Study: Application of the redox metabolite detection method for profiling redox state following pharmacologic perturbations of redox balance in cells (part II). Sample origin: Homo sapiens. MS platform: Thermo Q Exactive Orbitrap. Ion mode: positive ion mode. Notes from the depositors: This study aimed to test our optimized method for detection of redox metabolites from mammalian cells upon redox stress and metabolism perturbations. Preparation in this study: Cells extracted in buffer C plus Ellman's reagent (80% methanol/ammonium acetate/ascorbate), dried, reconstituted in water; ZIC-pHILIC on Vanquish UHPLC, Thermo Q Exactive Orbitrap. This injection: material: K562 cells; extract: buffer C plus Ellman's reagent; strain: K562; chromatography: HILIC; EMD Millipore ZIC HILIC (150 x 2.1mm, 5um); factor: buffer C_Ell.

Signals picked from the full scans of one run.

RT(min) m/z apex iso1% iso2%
8.41 339.263 8.8e5 20 -
8.41 322.106 8.6e5 - -
8.41 241.129 6.7e5 14 -
8.41 284.196 6.6e5 - -
8.41 192.086 3.9e5 - -
8.41 474.255 3.1e5 - -
8.41 552.075 3.0e5 - -
8.41 252.143 2.9e5 - -
8.41 383.399 2.7e5 - -
8.41 245.113 2.6e5 - -
8.41 510.048 2.4e5 - -
8.41 210.089 2.3e5 - -
8.41 129.066 2.1e5 - -
8.41 236.112 2.1e5 - -
8.41 221.042 1.7e5 - -
8.41 732.551 1.7e5 - -
8.41 298.096 1.5e5 - -
8.41 626.740 1.5e5 - -
8.41 308.121 1.5e5 - -
8.41 287.143 1.3e5 - -
8.41 272.112 9.4e4 - -
8.41 102.091 8.9e4 - -
8.44 253.102 9.6e5 - -
8.44 228.144 8.7e5 - -
8.44 255.118 5.7e5 - -
8.44 702.947 3.7e5 - -
8.44 682.961 2.8e5 - -
8.44 402.217 2.4e5 - -
8.44 521.013 1.3e5 - -
8.44 234.185 1.3e5 - -
8.44 428.274 1.2e5 - -
8.44 696.937 1.0e5 - -
8.48 146.081 1.1e6 - -
8.48 165.076 1.0e6 - -
8.48 233.063 1.0e6 - -
8.48 286.139 9.9e5 - -
8.48 127.039 8.0e5 - -
8.48 147.065 6.4e5 - -
8.48 563.110 6.2e5 22 -
8.48 299.134 5.6e5 - -
8.48 238.092 4.2e5 - -
8.48 192.065 4.1e5 - -
8.48 286.149 3.1e5 - -
8.48 346.124 2.9e5 - -
8.48 147.076 2.9e5 - -
8.48 200.113 2.8e5 - -
8.48 294.117 2.7e5 - -
8.48 111.044 2.6e5 - -
8.48 177.095 2.4e5 - -
8.48 228.107 2.2e5 - -
8.48 260.171 1.5e5 - -
8.48 378.942 1.0e5 - -
8.48 105.074 1.0e5 - -
8.52 116.070 1.1e6 - -
8.52 209.076 1.0e6 - -
8.52 230.121 9.2e5 - -
8.52 156.029 9.2e5 - -
8.52 362.968 9.0e5 - -
8.52 129.054 8.4e5 - -
8.52 148.060 6.9e5 - -
8.52 231.097 6.9e5 - -
8.52 351.157 6.2e5 - -
8.52 230.113 5.8e5 - -
8.52 219.097 5.4e5 - -
8.52 337.160 5.1e5 - -
8.52 360.139 4.8e5 - -
8.52 317.181 4.6e5 - -
8.52 223.081 4.3e5 - -
8.52 147.029 4.2e5 - -
8.52 212.105 3.8e5 - -
8.52 265.102 3.8e5 - -
8.52 210.097 3.8e5 - -
8.52 202.034 3.7e5 - -
8.52 626.239 3.4e5 - -
8.52 513.125 3.3e5 - -
8.52 159.051 3.2e5 - -
8.52 950.819 3.1e5 - -
8.52 349.099 3.1e5 - -
8.52 258.117 3.0e5 - -
8.52 215.016 3.0e5 - -
8.52 302.070 2.6e5 - -
8.52 373.207 2.6e5 - -
8.52 212.104 2.6e5 - -
8.52 128.034 2.3e5 - -
8.52 167.034 2.1e5 - -
8.52 330.058 2.1e5 - -
8.52 128.070 1.9e5 - -
8.52 353.054 1.9e5 - -
8.52 248.112 1.9e5 - -
8.52 173.055 1.8e5 - -
8.52 244.190 1.6e5 - -
8.52 160.060 1.5e5 - -
8.52 169.049 1.5e5 - -
8.55 178.071 1.0e6 - -
8.55 179.040 1.0e6 - -
8.55 109.028 9.8e5 - -
8.55 177.043 9.6e5 - -
8.55 283.049 8.8e5 - -
8.55 501.053 7.9e5 - -
8.55 144.029 7.5e5 - -
8.55 391.052 6.6e5 - -
8.55 386.145 6.6e5 - -
8.55 194.084 6.1e5 - -
8.55 264.053 5.9e5 - -
8.55 442.059 5.0e5 - -
8.55 111.007 4.5e5 - -
8.55 181.037 4.2e5 - -
8.55 395.047 4.1e5 - -
8.55 233.026 4.1e5 - -
8.55 450.047 3.9e5 - -
8.55 191.066 3.4e5 - -
8.55 257.066 3.2e5 - -
8.55 203.042 3.0e5 - -
8.55 99.044 2.9e5 - -
8.55 389.055 2.9e5 - -
8.55 289.040 2.8e5 - -
8.55 81.033 2.5e5 - -
8.55 196.081 2.3e5 - -
8.55 414.177 2.3e5 - -
8.55 203.065 2.2e5 - -
8.55 189.087 2.1e5 - -
8.55 115.039 1.9e5 - -
8.55 313.175 1.8e5 - -
8.55 87.044 1.6e5 - -
8.55 234.108 1.2e5 - -
8.59 499.056 1.1e6 - -
8.59 292.102 1.1e6 - -
8.59 448.050 1.0e6 - -
8.59 719.057 9.1e5 - -
8.59 497.059 9.1e5 - -
8.59 393.050 5.9e5 - -
8.59 707.073 5.2e5 - -
8.59 625.737 4.5e5 - -
8.59 344.041 3.6e5 - -
8.59 503.050 3.5e5 - -
8.59 721.053 3.1e5 - -
8.59 332.146 3.1e5 - -
8.59 605.062 3.0e5 - -
8.59 194.117 2.9e5 - -
8.59 505.048 1.8e5 - -
8.59 253.079 1.3e5 - -
8.62 230.027 1.0e6 - -
8.62 207.097 6.6e5 - -
8.62 89.107 6.2e5 - -
8.62 142.047 5.9e5 - -
8.62 465.128 5.8e5 - -
8.62 221.063 5.5e5 - -
8.62 399.143 3.5e5 - -
8.62 304.045 3.4e5 - -
8.62 175.119 3.2e5 - -
8.62 430.229 3.1e5 - -
8.62 329.218 2.5e5 - -
8.62 407.075 2.4e5 - -
8.62 234.097 2.4e5 - -
8.62 86.096 2.0e5 - -
8.66 138.066 1.0e6 - -
8.66 178.058 9.6e5 - -
8.66 259.107 6.7e5 - -
8.66 125.000 5.5e5 - -
8.66 335.093 4.5e5 - -
8.70 336.087 3.9e5 - -
8.73 290.134 5.3e5 - -
8.77 72.055 1.1e6 - -
8.77 612.168 8.8e5 - -
8.77 666.130 8.6e5 - -
8.80 87.079 8.6e5 - -
8.84 154.058 9.2e5 - -
8.84 87.055 8.2e5 - -
8.84 158.165 5.7e5 - -
8.84 249.155 4.2e5 - -
8.87 131.870 8.5e5 - -
8.87 132.285 7.5e5 - -
8.87 132.043 5.7e5 - -
8.87 950.707 5.7e5 - -
8.87 518.041 4.3e5 - -
8.87 185.963 3.5e5 - -
8.91 94.062 5.1e5 - -
8.95 234.076 8.7e5 - -
8.95 83.060 7.7e5 - -
8.95 319.038 6.9e5 - -
8.95 951.153 5.0e5 - -
8.95 284.079 2.8e5 - -
8.95 308.217 1.0e5 - -
8.98 145.049 8.9e5 - -
8.98 162.076 8.4e5 - -
8.98 391.101 7.7e5 - -
8.98 143.995 6.7e5 - -
8.98 118.079 5.9e5 - -
8.98 244.165 5.8e5 - -
8.98 248.034 4.8e5 - -
8.98 237.108 4.4e5 - -
8.98 183.043 4.1e5 - -
8.98 371.041 4.0e5 - -
8.98 420.331 3.9e5 - -
8.98 144.065 3.8e5 - -
8.98 89.107 2.9e5 - -
8.98 88.076 2.7e5 - -
8.98 175.119 2.1e5 - -
9.02 174.039 9.6e5 - -
9.02 502.136 9.5e5 - -
9.02 213.098 8.4e5 - -
9.02 377.202 7.3e5 - -
9.02 951.041 6.7e5 - -
9.02 184.073 5.9e5 - -
9.02 163.060 5.0e5 - -
9.02 171.055 3.8e5 - -
9.02 97.028 3.8e5 - -
9.02 199.100 2.9e5 - -
9.02 329.091 2.9e5 - -
9.02 102.128 2.7e5 - -
9.02 95.060 1.1e5 - -
9.05 170.050 7.1e5 - -
9.05 116.070 6.2e5 - -
9.05 85.028 6.1e5 - -
9.05 127.039 5.1e5 - -
9.05 331.029 4.2e5 - -
9.05 470.260 3.4e5 - -
9.05 524.117 3.3e5 - -
9.05 187.126 2.3e5 - -
9.05 75.100 2.3e5 - -
9.09 235.633 9.5e5 - -
9.09 112.112 5.5e5 - -
9.09 625.737 5.1e5 - -
9.09 151.047 4.6e5 - -
9.09 170.096 4.2e5 - -
9.09 214.091 3.6e5 - -
9.09 147.055 3.6e5 - -
9.09 195.122 3.0e5 - -
9.09 304.161 2.7e5 - -
9.09 399.143 2.7e5 - -
9.09 152.031 2.6e5 - -
9.12 455.116 9.6e5 - -
9.12 147.067 9.2e5 - -
9.12 130.056 8.4e5 - -
9.12 950.929 8.3e5 - -
9.12 136.062 7.9e5 - -
9.12 73.789 7.7e5 - -
9.12 81.033 7.3e5 - -
9.12 149.023 6.6e5 - -
9.12 524.057 6.5e5 - -
9.12 177.123 6.4e5 - -
9.12 428.036 5.4e5 - -
9.12 272.171 4.9e5 - -
9.12 114.091 4.0e5 - -
9.12 147.064 3.8e5 - -
9.12 73.901 2.9e5 - -
9.12 331.001 2.9e5 - -
9.12 130.033 2.9e5 - -
9.12 358.164 2.8e5 - -
9.16 130.010 7.1e5 - -
9.16 147.087 6.3e5 - -
9.16 789.128 5.1e5 - -
9.16 92.016 4.8e5 - -
9.16 147.088 4.7e5 - -
9.16 914.141 3.8e5 - -
9.16 760.583 3.3e5 - -
9.16 112.023 3.2e5 - -
9.16 112.039 3.1e5 - -
9.16 194.084 2.5e5 - -
9.16 85.052 2.3e5 - -
9.20 171.076 1.1e6 - -
9.20 220.081 3.1e5 - -
9.20 336.085 2.9e5 - -
9.20 147.321 2.8e5 - -
9.23 190.118 7.5e5 - -
9.23 130.089 6.9e5 - -
9.23 127.019 4.8e5 - -
9.23 434.062 4.0e5 - -
9.23 126.015 2.5e5 - -
9.23 129.848 2.4e5 - -
9.23 83.060 1.6e5 - -
9.27 192.050 1.1e6 - -
9.27 127.021 7.9e5 - -
9.27 147.029 6.4e5 - -
9.27 143.048 6.0e5 - -
9.27 130.011 5.8e5 - -
9.27 458.100 5.6e5 - -
9.27 130.059 4.3e5 - -
9.27 708.128 4.2e5 - -
9.27 626.239 3.0e5 - -
9.27 378.046 2.5e5 - -
9.27 474.122 2.2e5 - -
9.27 158.154 2.2e5 - -
9.30 633.118 1.1e6 22 -
9.30 376.050 9.7e5 - -
9.30 758.132 9.0e5 - -
9.30 258.075 8.5e5 - -
9.30 126.017 6.5e5 - -
9.30 133.067 5.7e5 - -
9.30 883.146 4.5e5 - -
9.30 503.061 3.1e5 - -
9.30 383.089 2.8e5 - -
9.30 433.330 2.2e5 - -
9.30 281.061 2.0e5 - -
9.30 125.984 1.9e5 - -
9.30 119.085 1.6e5 - -
9.30 219.174 1.4e5 - -
9.34 265.114 5.5e5 - -
9.34 751.092 4.1e5 - -
9.34 70.029 3.0e5 - -
9.34 583.114 2.8e5 - -
9.34 301.113 2.3e5 - -
9.34 176.103 2.1e5 - -
9.34 98.024 2.0e5 - -
9.34 114.055 1.4e5 - -
9.34 204.086 1.4e5 - -
9.34 79.021 1.2e5 - -
9.37 134.058 8.6e5 - -
9.37 133.066 8.4e5 - -
9.37 72.044 7.3e5 - -
9.37 159.029 7.1e5 - -
9.37 391.017 5.9e5 - -
9.37 868.366 5.2e5 71 -
9.37 323.144 5.0e5 - -
9.37 950.928 3.1e5 - -
9.37 233.076 2.9e5 - -
9.37 525.043 2.8e5 - -
9.37 133.101 2.7e5 - -
9.37 833.142 2.6e5 - -
9.37 368.082 2.6e5 - -
9.37 493.110 2.4e5 - -
9.37 111.074 2.2e5 - -
9.37 483.108 2.2e5 - -
9.37 356.278 2.2e5 - -
9.37 177.127 2.2e5 - -
9.37 760.581 2.2e5 - -
9.37 648.060 1.9e5 - -
9.37 268.102 1.9e5 - -
9.37 156.083 1.8e5 - -
9.37 194.102 1.0e5 - -
9.41 190.071 9.2e5 - -
9.41 113.023 6.7e5 - -
9.41 266.086 5.8e5 - -
9.41 147.085 3.9e5 - -
9.41 361.171 2.9e5 - -
9.41 144.982 2.5e5 - -
9.41 172.060 2.0e5 - -
9.41 204.134 1.7e5 - -
9.41 161.128 1.3e5 - -
9.45 375.040 5.7e5 - -
9.45 273.018 5.6e5 - -
9.45 284.028 4.4e5 - -
9.45 111.008 4.4e5 - -
9.45 101.060 3.1e5 - -
9.45 231.097 2.9e5 - -
9.45 589.281 2.8e5 - -
9.45 449.050 2.6e5 - -
9.45 118.079 2.6e5 - -
9.45 156.070 2.2e5 - -
9.45 177.031 2.1e5 - -
9.45 400.028 2.1e5 - -
9.45 132.102 2.0e5 - -
9.45 270.054 1.7e5 - -
9.45 228.195 1.6e5 - -
9.45 251.000 1.6e5 - -
9.45 876.877 1.6e5 - -
9.45 360.060 1.4e5 - -
9.45 83.270 1.3e5 - -
9.45 191.066 1.3e5 - -
9.45 252.997 1.1e5 - -
9.45 235.169 9.0e4 - -
9.48 204.043 1.1e6 - -
9.48 375.052 8.4e5 - -
9.48 567.049 7.5e5 21 -
9.48 162.076 6.7e5 - -
9.48 263.073 5.9e5 - -
9.48 361.056 4.7e5 - -
9.48 551.072 4.7e5 - -
9.48 365.105 4.4e5 - -
9.48 391.193 4.1e5 - -
9.48 219.097 3.8e5 - -
9.48 232.042 3.7e5 - -
9.48 516.032 3.6e5 - -
9.48 135.101 3.4e5 - -
9.48 263.087 3.1e5 - -
9.48 500.055 3.0e5 - -
9.48 210.087 2.9e5 - -
9.48 214.995 2.8e5 - -
9.48 378.083 2.4e5 - -
9.48 144.065 2.2e5 - -
9.48 372.044 2.1e5 - -
9.48 258.054 1.9e5 - -
9.48 104.074 1.9e5 - -
9.48 100.076 1.9e5 - -
9.48 316.059 1.8e5 - -
9.48 163.133 1.6e5 - -
9.48 256.012 1.6e5 - -
9.48 373.037 1.5e5 - -
9.48 222.097 1.3e5 - -
9.48 228.111 1.3e5 - -
9.48 136.021 1.1e5 - -
9.48 74.060 1.1e5 - -
9.52 333.176 8.8e5 - -
9.52 239.138 5.8e5 - -
9.52 267.097 4.8e5 - -
9.52 190.107 4.0e5 - -
9.52 371.041 4.0e5 - -
9.52 214.091 3.9e5 - -
9.52 274.103 3.8e5 - -
9.52 277.199 3.5e5 - -
